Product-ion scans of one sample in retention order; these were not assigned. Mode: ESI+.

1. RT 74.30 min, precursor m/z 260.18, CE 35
143.98 , 709
145.10 , 780
162.05 , 999
242.22 , 375
243.28 , 270

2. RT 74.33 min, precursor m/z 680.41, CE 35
235.05 , 610
251.12 , 588
252.15 , 621
253.14 , 855
301.07 , 868
302.11 , 999
368.09 , 676
369.04 , 527
550.13 , 779
646.87 , 777

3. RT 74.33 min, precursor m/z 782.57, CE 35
446.97 , 391
502.42 , 728
522.39 , 409
551.18 , 661
568.35 , 428
620.28 , 999
648.25 , 665
657.59 , 451
717.87 , 909
746.42 , 939

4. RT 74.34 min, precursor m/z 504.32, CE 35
215.23 , 170
233.37 , 159
307.16 , 100
325.12 , 999
364.46 , 95
396.27 , 93
469.17 , 322
486.36 , 633
487.17 , 552
504.53 , 118

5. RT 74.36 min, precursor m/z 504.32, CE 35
191.58 , 123
233.14 , 451
307.21 , 248
325.10 , 999
331.34 , 117
370.33 , 125
427.74 , 127
469.29 , 244
486.10 , 521
486.85 , 818

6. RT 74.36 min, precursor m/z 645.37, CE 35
339.11 , 673
365.96 , 421
379.01 , 506
513.24 , 540
560.30 , 564
574.53 , 443
591.17 , 419
610.00 , 375
613.12 , 506
626.94 , 999

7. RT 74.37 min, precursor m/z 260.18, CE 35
143.94 , 577
145.10 , 663
162.05 , 999
242.20 , 312
243.26 , 190

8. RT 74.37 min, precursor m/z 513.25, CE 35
253.17 , 999
309.54 , 173
331.13 , 162
409.38 , 161
425.28 , 259
437.09 , 276
439.28 , 232
453.27 , 623
454.76 , 155
495.38 , 240

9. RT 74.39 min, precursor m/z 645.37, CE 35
367.28 , 386
381.35 , 458
383.42 , 294
433.14 , 543
439.14 , 340
445.20 , 322
458.24 , 451
562.19 , 489
609.67 , 623
627.37 , 999

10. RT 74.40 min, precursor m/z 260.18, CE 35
144.05 , 787
145.03 , 682
162.07 , 999
204.07 , 24
228.38 , 24
242.07 , 391
243.07 , 322

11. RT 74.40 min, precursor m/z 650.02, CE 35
271.11 , 410
330.81 , 212
346.25 , 206
501.24 , 245
507.68 , 235
569.23 , 189
587.33 , 227
589.36 , 314
613.13 , 273
631.31 , 999

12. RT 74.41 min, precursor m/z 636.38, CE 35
191.05 , 732
207.09 , 653
219.05 , 405
234.91 , 561
251.10 , 927
263.14 , 567
278.97 , 682
323.01 , 999
367.07 , 468
600.80 , 911

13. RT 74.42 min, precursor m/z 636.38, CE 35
190.96 , 557
206.95 , 323
219.01 , 448
235.14 , 586
250.99 , 632
263.08 , 450
323.00 , 999
366.99 , 594
410.97 , 282
600.75 , 851

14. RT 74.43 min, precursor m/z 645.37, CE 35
207.83 , 352
237.22 , 330
271.06 , 239
357.33 , 322
395.25 , 252
441.47 , 245
585.45 , 614
599.41 , 313
627.25 , 999
627.98 , 272

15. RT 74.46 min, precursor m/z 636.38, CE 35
191.06 , 542
206.99 , 431
219.03 , 380
235.02 , 808
251.07 , 987
263.07 , 569
322.99 , 999
366.95 , 794
600.51 , 633
601.16 , 341

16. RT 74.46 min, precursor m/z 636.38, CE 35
191.00 , 396
206.95 , 351
219.12 , 461
234.82 , 671
252.15 , 443
279.21 , 405
323.03 , 794
323.98 , 499
601.90 , 999
619.31 , 359

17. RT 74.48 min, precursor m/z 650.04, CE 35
271.04 , 841
384.34 , 390
475.19 , 668
476.19 , 446
486.31 , 385
591.03 , 547
603.74 , 465
617.33 , 443
631.42 , 999
632.24 , 556

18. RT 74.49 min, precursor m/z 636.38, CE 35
191.01 , 713
234.96 , 728
251.07 , 697
252.09 , 895
263.03 , 528
278.94 , 662
322.90 , 613
368.12 , 616
601.47 , 610
602.08 , 999

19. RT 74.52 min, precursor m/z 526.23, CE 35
254.28 , 333
293.30 , 394
335.43 , 588
376.06 , 323
407.17 , 362
470.42 , 354
482.10 , 385
502.61 , 350
507.47 , 392
508.52 , 999

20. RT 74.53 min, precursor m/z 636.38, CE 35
235.10 , 296
236.97 , 301
251.14 , 280
252.05 , 338
253.10 , 400
322.97 , 339
367.08 , 285
369.08 , 338
602.77 , 999
620.23 , 325

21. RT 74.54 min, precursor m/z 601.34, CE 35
323.45 , 275
341.37 , 585
367.20 , 256
431.38 , 276
508.32 , 275
509.26 , 555
510.87 , 276
527.22 , 270
583.12 , 999
584.11 , 501

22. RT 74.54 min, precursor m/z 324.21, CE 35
212.15 , 31
268.13 , 999

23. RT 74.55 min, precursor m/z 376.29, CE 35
218.30 , 239
313.32 , 520
327.18 , 401
340.40 , 406
341.24 , 999
344.69 , 488
349.21 , 325
357.71 , 288
358.41 , 882
359.31 , 663

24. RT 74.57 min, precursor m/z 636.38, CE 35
191.09 , 537
234.96 , 999
251.04 , 554
253.19 , 791
265.04 , 598
322.97 , 758
340.81 , 453
367.24 , 644
602.21 , 811
602.99 , 925

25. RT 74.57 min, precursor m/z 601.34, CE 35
322.08 , 238
355.29 , 326
385.38 , 217
401.76 , 397
413.22 , 217
471.66 , 326
485.59 , 211
557.30 , 361
583.29 , 999
589.76 , 267

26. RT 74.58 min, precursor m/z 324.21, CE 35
212.19 , 33
268.18 , 999

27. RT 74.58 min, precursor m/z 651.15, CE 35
271.09 , 999
272.01 , 860
314.25 , 39
433.88 , 95
476.21 , 26
519.27 , 226
520.22 , 751
521.37 , 20
566.12 , 95
633.55 , 35

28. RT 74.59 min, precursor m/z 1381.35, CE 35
825.62 , 285
917.57 , 286
1063.82 , 240
1220.61 , 339
1226.10 , 353
1253.86 , 474
1260.18 , 711
1283.62 , 999
1284.58 , 280
1288.43 , 270

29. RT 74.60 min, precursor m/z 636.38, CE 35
191.03 , 333
235.08 , 441
237.20 , 340
253.07 , 585
264.97 , 401
323.05 , 420
324.94 , 358
367.03 , 410
602.06 , 365
602.90 , 999

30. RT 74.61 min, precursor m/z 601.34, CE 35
325.13 , 400
337.12 , 387
341.21 , 318
363.34 , 258
387.21 , 412
411.32 , 265
479.08 , 258
509.00 , 367
541.44 , 587
583.25 , 999

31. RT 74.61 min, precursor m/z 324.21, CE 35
212.08 , 27
268.12 , 999

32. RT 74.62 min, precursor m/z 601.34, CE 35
278.76 , 419
315.23 , 377
415.41 , 492
493.29 , 568
541.66 , 623
556.32 , 628
567.13 , 938
567.93 , 401
572.52 , 438
584.44 , 999

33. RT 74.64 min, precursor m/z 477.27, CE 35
243.09 , 22
261.22 , 44
335.24 , 717
415.33 , 72
459.22 , 999

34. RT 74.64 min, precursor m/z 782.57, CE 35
358.87 , 291
405.73 , 266
502.05 , 398
519.16 , 514
615.79 , 570
649.25 , 365
651.16 , 999
702.20 , 300
737.52 , 477
765.42 , 840

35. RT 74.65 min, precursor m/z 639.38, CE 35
236.16 , 419
253.26 , 725
254.02 , 372
281.26 , 367
368.62 , 591
369.83 , 364
495.28 , 352
603.98 , 999
607.32 , 455
621.28 , 465

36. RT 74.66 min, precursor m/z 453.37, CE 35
208.19 , 54
209.65 , 218
210.26 , 794
226.15 , 304
227.14 , 346
244.07 , 195
417.40 , 225
418.45 , 76
435.34 , 999
436.37 , 203

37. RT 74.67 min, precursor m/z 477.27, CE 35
243.18 , 26
261.15 , 32
335.23 , 816
415.17 , 119
459.21 , 999

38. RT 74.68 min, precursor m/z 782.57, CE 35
270.72 , 399
403.15 , 986
439.76 , 454
519.11 , 875
539.58 , 342
607.31 , 328
621.36 , 434
651.01 , 999
685.45 , 321
697.21 , 563

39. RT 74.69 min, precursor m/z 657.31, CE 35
353.47 , 350
373.02 , 297
449.25 , 379
469.21 , 901
499.46 , 377
527.38 , 666
598.80 , 577
637.94 , 477
639.18 , 999
657.31 , 315

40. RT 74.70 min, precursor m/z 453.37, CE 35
208.08 , 77
209.47 , 114
210.19 , 804
226.07 , 289
227.22 , 290
244.07 , 154
417.45 , 203
418.38 , 165
435.30 , 999
436.41 , 242

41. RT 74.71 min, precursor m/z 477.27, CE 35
261.30 , 36
335.37 , 682
415.24 , 91
459.19 , 999

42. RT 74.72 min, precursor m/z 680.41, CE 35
207.00 , 741
235.00 , 859
251.09 , 999
263.09 , 913
279.07 , 686
322.76 , 564
410.93 , 673
455.14 , 449
644.45 , 594
662.10 , 544

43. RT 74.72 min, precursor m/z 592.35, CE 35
191.03 , 356
207.02 , 296
219.16 , 321
234.91 , 469
251.07 , 460
263.12 , 263
278.92 , 284
322.94 , 768
367.20 , 232
556.98 , 999

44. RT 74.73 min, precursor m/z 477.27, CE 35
262.13 , 38
335.31 , 76
336.39 , 686
416.31 , 52
446.24 , 85
460.27 , 999

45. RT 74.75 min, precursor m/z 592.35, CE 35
191.06 , 290
207.06 , 364
218.99 , 304
234.99 , 592
251.05 , 775
278.99 , 438
294.97 , 452
323.03 , 719
366.96 , 390
556.87 , 999

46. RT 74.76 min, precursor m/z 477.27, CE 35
244.31 , 22
306.22 , 20
335.39 , 140
336.37 , 614
416.28 , 88
446.39 , 71
460.15 , 999

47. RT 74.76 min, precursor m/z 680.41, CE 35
219.08 , 549
235.08 , 999
251.10 , 805
262.92 , 703
279.26 , 430
309.29 , 360
322.86 , 568
366.81 , 454
606.33 , 348
661.89 , 589

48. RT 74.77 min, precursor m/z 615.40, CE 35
221.09 , 201
325.33 , 57
389.32 , 132
457.37 , 63
505.23 , 78
509.45 , 79
523.40 , 999
557.40 , 73
579.38 , 68
597.45 , 688

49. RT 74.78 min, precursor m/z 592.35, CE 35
190.98 , 312
206.98 , 337
219.07 , 291
234.94 , 509
251.09 , 535
263.11 , 270
278.96 , 255
323.02 , 743
366.93 , 440
556.87 , 999

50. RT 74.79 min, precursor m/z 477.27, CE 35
262.33 , 38
306.52 , 22
335.42 , 157
336.29 , 682
415.13 , 34
416.30 , 97
434.26 , 26
446.33 , 83
460.27 , 999

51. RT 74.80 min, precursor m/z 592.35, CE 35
235.17 , 490
251.18 , 453
252.16 , 527
264.11 , 374
279.13 , 363
323.03 , 761
324.03 , 677
366.94 , 379
557.59 , 999
558.22 , 614

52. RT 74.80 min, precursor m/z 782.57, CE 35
271.00 , 298
361.33 , 311
381.53 , 443
384.43 , 311
403.07 , 573
481.15 , 417
519.24 , 315
521.45 , 408
651.12 , 999
765.15 , 472

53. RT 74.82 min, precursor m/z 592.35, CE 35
190.88 , 216
234.92 , 232
235.95 , 238
251.00 , 259
252.11 , 242
323.02 , 381
324.06 , 280
367.07 , 204
368.06 , 209
557.89 , 999

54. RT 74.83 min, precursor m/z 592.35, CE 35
190.94 , 516
235.00 , 596
253.14 , 696
265.09 , 548
296.94 , 465
322.82 , 735
366.92 , 470
368.94 , 376
558.48 , 898
559.16 , 999

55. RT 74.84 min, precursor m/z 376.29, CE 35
113.17 , 249
157.07 , 233
169.23 , 315
201.24 , 265
221.65 , 278
236.38 , 303
292.45 , 391
318.09 , 240
358.24 , 999
359.14 , 408

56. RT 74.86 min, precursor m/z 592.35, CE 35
191.08 , 258
219.00 , 225
234.91 , 328
251.08 , 281
252.12 , 249
278.88 , 252
323.10 , 424
323.99 , 384
368.00 , 205
557.79 , 999

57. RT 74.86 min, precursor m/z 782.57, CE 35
474.60 , 424
478.51 , 294
502.32 , 527
520.49 , 775
568.68 , 273
678.27 , 293
689.80 , 425
746.36 , 515
751.95 , 565
764.19 , 999

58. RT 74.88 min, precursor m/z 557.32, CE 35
221.28 , 214
346.30 , 258
349.32 , 206
391.43 , 377
395.20 , 206
425.26 , 320
475.52 , 223
497.78 , 356
521.47 , 328
539.29 , 999

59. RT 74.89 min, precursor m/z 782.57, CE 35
333.22 , 257
364.13 , 224
502.41 , 999
518.42 , 235
622.76 , 307
647.79 , 232
738.55 , 252
746.22 , 250
764.57 , 562
765.75 , 316

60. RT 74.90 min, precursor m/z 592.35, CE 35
191.02 , 372
221.01 , 388
234.98 , 411
253.07 , 379
265.05 , 345
322.96 , 586
324.95 , 427
366.94 , 388
558.24 , 461
558.91 , 999

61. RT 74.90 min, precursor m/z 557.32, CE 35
252.93 , 518
339.31 , 361
365.28 , 443
384.97 , 432
391.32 , 340
443.54 , 379
482.82 , 376
499.20 , 323
539.47 , 999
540.19 , 397

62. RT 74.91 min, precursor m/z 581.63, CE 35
335.35 , 288
367.35 , 293
396.32 , 317
407.28 , 271
417.23 , 357
493.63 , 469
537.10 , 363
545.42 , 531
563.43 , 999
569.61 , 427

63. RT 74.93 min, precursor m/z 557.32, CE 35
309.20 , 560
322.98 , 723
325.14 , 559
373.32 , 707
381.30 , 547
425.27 , 536
468.30 , 565
497.40 , 765
538.30 , 533
539.29 , 999

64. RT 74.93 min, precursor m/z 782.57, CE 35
369.15 , 252
510.34 , 253
520.51 , 517
551.36 , 271
588.12 , 365
632.21 , 261
647.78 , 485
650.30 , 344
738.39 , 999
767.47 , 354

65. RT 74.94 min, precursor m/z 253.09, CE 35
129.07 , 45
129.91 , 41
151.00 , 357
151.97 , 223
225.29 , 24
226.13 , 61
236.14 , 38
238.10 , 31
239.07 , 82
253.09 , 999

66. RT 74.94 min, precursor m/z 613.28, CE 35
299.12 , 290
309.12 , 261
325.15 , 507
375.06 , 267
405.18 , 330
439.16 , 248
539.41 , 381
553.23 , 628
560.48 , 339
595.09 , 999

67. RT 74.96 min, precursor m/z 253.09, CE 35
130.01 , 25
151.00 , 331
152.01 , 165
198.13 , 25
225.22 , 27
226.06 , 35
236.14 , 27
238.13 , 24
239.13 , 33
253.09 , 999

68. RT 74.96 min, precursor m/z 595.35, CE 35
190.92 , 200
236.07 , 211
253.09 , 310
301.19 , 727
323.96 , 265
325.06 , 206
325.94 , 174
415.78 , 202
559.84 , 999
577.31 , 378

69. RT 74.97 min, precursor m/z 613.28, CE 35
191.12 , 297
253.04 , 303
381.04 , 370
405.26 , 402
551.09 , 400
568.96 , 710
572.04 , 709
589.38 , 999
595.30 , 887
596.23 , 289

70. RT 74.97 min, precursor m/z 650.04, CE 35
271.20 , 999
361.27 , 233
414.48 , 225
459.38 , 244
515.47 , 312
547.44 , 223
563.38 , 255
608.62 , 375
631.36 , 795
632.40 , 584

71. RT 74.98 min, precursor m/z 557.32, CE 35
382.36 , 501
388.45 , 343
419.83 , 355
423.39 , 299
452.28 , 428
473.01 , 317
497.22 , 999
509.03 , 343
540.52 , 625
541.44 , 537

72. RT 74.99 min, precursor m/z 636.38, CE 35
190.93 , 440
207.04 , 444
219.11 , 416
234.99 , 745
251.10 , 674
263.09 , 517
278.75 , 275
322.99 , 999
367.06 , 543
600.80 , 842

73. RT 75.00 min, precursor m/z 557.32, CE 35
314.00 , 159
391.37 , 124
407.76 , 188
427.01 , 108
483.64 , 216
484.42 , 121
508.86 , 143
522.77 , 386
539.94 , 999
540.85 , 278

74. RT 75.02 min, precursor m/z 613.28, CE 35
295.21 , 328
365.31 , 635
381.09 , 340
413.21 , 341
467.23 , 348
469.30 , 376
553.34 , 836
572.09 , 641
594.87 , 611
595.60 , 999

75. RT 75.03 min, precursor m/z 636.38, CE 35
206.91 , 633
218.99 , 755
235.07 , 734
251.09 , 999
263.13 , 478
322.99 , 990
366.91 , 725
600.24 , 458
601.03 , 480
618.17 , 500

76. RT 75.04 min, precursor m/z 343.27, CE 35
307.30 , 38
314.43 , 40
325.21 , 999

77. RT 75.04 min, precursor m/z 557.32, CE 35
171.18 , 273
190.93 , 253
249.17 , 272
412.37 , 351
499.30 , 453
512.54 , 483
522.97 , 726
535.31 , 271
540.51 , 999
541.32 , 628

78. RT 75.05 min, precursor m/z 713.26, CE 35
325.30 , 216
349.82 , 102
455.36 , 109
479.92 , 130
535.50 , 128
554.50 , 110
651.27 , 100
654.96 , 122
695.06 , 999
695.87 , 107

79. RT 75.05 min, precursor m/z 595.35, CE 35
234.94 , 243
236.09 , 232
253.33 , 256
254.05 , 239
281.05 , 218
301.13 , 504
323.22 , 278
352.99 , 257
559.78 , 999
577.23 , 523

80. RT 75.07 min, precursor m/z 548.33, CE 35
191.03 , 189
207.13 , 183
219.02 , 181
235.08 , 188
251.05 , 379
263.04 , 145
279.14 , 126
295.08 , 223
322.89 , 372
512.80 , 999

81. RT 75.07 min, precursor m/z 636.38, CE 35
191.03 , 674
234.62 , 319
235.23 , 310
251.12 , 999
263.03 , 356
278.86 , 567
323.05 , 892
367.00 , 759
600.77 , 665
618.35 , 298

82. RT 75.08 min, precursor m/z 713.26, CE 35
305.02 , 197
417.34 , 187
437.18 , 222
454.35 , 177
581.16 , 187
614.25 , 251
643.30 , 261
652.14 , 183
677.34 , 285
695.00 , 999

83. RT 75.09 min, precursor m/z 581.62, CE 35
309.14 , 379
373.38 , 844
407.51 , 361
521.34 , 948
522.36 , 370
523.20 , 464
551.35 , 395
563.26 , 999
564.35 , 446
572.25 , 507

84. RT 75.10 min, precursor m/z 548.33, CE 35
191.03 , 132
206.96 , 226
235.07 , 181
251.12 , 417
263.01 , 154
279.03 , 121
295.02 , 177
323.00 , 372
511.98 , 179
512.88 , 999

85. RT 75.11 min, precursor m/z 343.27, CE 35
307.30 , 41
314.36 , 51
315.42 , 21
325.21 , 999

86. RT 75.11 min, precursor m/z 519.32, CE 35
185.08 , 999
271.02 , 863
433.11 , 159
475.01 , 48
501.32 , 638

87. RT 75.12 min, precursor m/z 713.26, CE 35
330.37 , 232
350.68 , 181
377.08 , 236
535.41 , 217
641.45 , 184
653.51 , 245
676.29 , 208
694.99 , 999
695.90 , 223
697.27 , 222

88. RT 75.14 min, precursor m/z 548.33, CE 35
207.01 , 284
219.04 , 154
234.97 , 190
251.06 , 447
263.08 , 171
279.02 , 159
294.88 , 204
323.08 , 366
350.74 , 152
512.93 , 999

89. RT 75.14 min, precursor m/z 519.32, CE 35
185.00 , 999
271.15 , 491
433.00 , 110
501.30 , 683

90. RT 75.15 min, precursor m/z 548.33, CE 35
207.05 , 200
219.03 , 122
234.86 , 179
251.06 , 295
263.08 , 122
278.97 , 127
294.90 , 138
322.92 , 359
512.89 , 999
514.02 , 276

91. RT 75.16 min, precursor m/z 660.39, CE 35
327.18 , 23
445.37 , 235
463.24 , 859
571.18 , 24
587.77 , 22
589.44 , 47
607.29 , 999
607.95 , 28
625.13 , 22
642.83 , 25

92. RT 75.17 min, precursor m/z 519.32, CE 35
185.01 , 999
270.98 , 357
433.17 , 74
501.38 , 632

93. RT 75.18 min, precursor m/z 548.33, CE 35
207.05 , 215
219.05 , 131
234.91 , 214
251.05 , 363
263.05 , 120
295.00 , 153
322.91 , 398
512.24 , 251
512.97 , 999
513.92 , 213

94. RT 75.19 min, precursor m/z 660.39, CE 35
439.90 , 20
445.26 , 280
463.37 , 870
571.72 , 24
598.37 , 24
606.77 , 85
607.45 , 999
619.15 , 31
625.05 , 121
642.57 , 31

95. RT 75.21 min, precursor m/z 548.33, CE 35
207.06 , 164
234.90 , 172
251.07 , 324
278.99 , 135
295.02 , 127
322.95 , 362
350.92 , 106
512.07 , 154
512.91 , 999
513.98 , 105

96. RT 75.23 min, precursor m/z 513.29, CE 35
195.40 , 292
239.20 , 285
295.32 , 308
297.20 , 279
353.15 , 356
365.21 , 374
383.31 , 366
431.59 , 385
477.18 , 266
495.35 , 999

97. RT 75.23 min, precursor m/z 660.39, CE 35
427.11 , 22
445.38 , 175
463.31 , 735
607.33 , 999
625.18 , 45
642.64 , 29

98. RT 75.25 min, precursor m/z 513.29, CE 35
268.83 , 158
292.91 , 170
369.33 , 191
381.16 , 327
397.13 , 165
441.41 , 174
455.42 , 177
477.42 , 199
481.13 , 220
495.17 , 999

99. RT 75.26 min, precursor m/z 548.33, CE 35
208.01 , 117
234.96 , 119
251.01 , 165
252.04 , 182
253.03 , 128
323.21 , 212
324.07 , 179
513.10 , 182
513.94 , 999
514.93 , 384

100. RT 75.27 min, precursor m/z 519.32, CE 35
185.05 , 999
185.96 , 219
271.12 , 85
272.15 , 162
434.16 , 48
501.28 , 23
502.36 , 764
503.32 , 21

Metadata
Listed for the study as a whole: Petroselinum crispum, blank sample
MS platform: LTQ-FT (Thermo Fisher Scientific)
Sample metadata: cultivar: Paramount; organism: Petroselinum crispum; treatment: greenhouse grown, 15N labeled
Study: LC-MS analysis of parsley
Accession: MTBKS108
